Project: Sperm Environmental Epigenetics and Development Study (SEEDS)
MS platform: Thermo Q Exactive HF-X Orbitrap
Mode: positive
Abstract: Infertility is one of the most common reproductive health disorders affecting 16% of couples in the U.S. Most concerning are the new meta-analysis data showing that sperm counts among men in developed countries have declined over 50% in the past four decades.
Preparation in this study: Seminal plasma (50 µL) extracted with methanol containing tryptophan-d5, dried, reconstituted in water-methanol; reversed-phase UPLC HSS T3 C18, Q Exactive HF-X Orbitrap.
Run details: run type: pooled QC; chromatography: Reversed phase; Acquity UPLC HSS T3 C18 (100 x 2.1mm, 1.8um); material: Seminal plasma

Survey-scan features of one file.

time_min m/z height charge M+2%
17.62 157.0836 2.0e7 - -
17.62 469.3290 1.8e7 1 -
17.62 201.0065 1.7e7 - -
17.62 173.0289 1.6e7 - -
17.62 123.9930 1.1e7 - -
17.62 96.0420 6.0e6 - -
17.62 167.9787 9.5e5 - -
17.64 153.0057 2.0e7 - -
17.67 104.1070 2.4e7 - -
17.67 693.5432 9.4e5 - -
17.72 447.3447 2.3e6 - -
17.75 669.5434 4.2e6 1 -
17.75 185.0785 1.4e6 - -
17.75 670.6114 1.3e6 1 -
17.75 120.9771 9.5e5 - -
17.80 166.9883 1.6e6 - -
17.80 118.1242 1.5e6 - -
17.85 184.0734 7.7e6 - -
17.85 380.7496 6.4e6 - -
17.85 379.2503 4.7e6 2 -
17.93 579.5351 5.3e6 1 -
17.93 706.5385 2.9e6 - -
17.96 313.2735 4.5e6 1 -
17.96 341.3049 4.3e6 1 -
17.96 614.5722 2.3e6 1 -
17.98 837.6828 3.0e6 1 -
18.01 815.7010 1.1e7 1 12
18.04 732.5546 5.8e6 1 -
18.04 670.6116 1.2e6 - -
18.09 806.5705 8.2e6 - -
18.09 478.3293 1.1e6 - -
18.12 153.0057 2.3e7 - -
18.12 157.0837 2.1e7 - -
18.14 134.9587 2.1e7 - -
18.14 159.9823 2.0e7 - -
18.14 123.9930 1.1e7 - -
18.14 166.9809 1.8e6 - -
18.14 167.9787 1.2e6 - -
18.17 167.9880 7.0e6 - -
18.20 758.5700 1.8e7 1 -
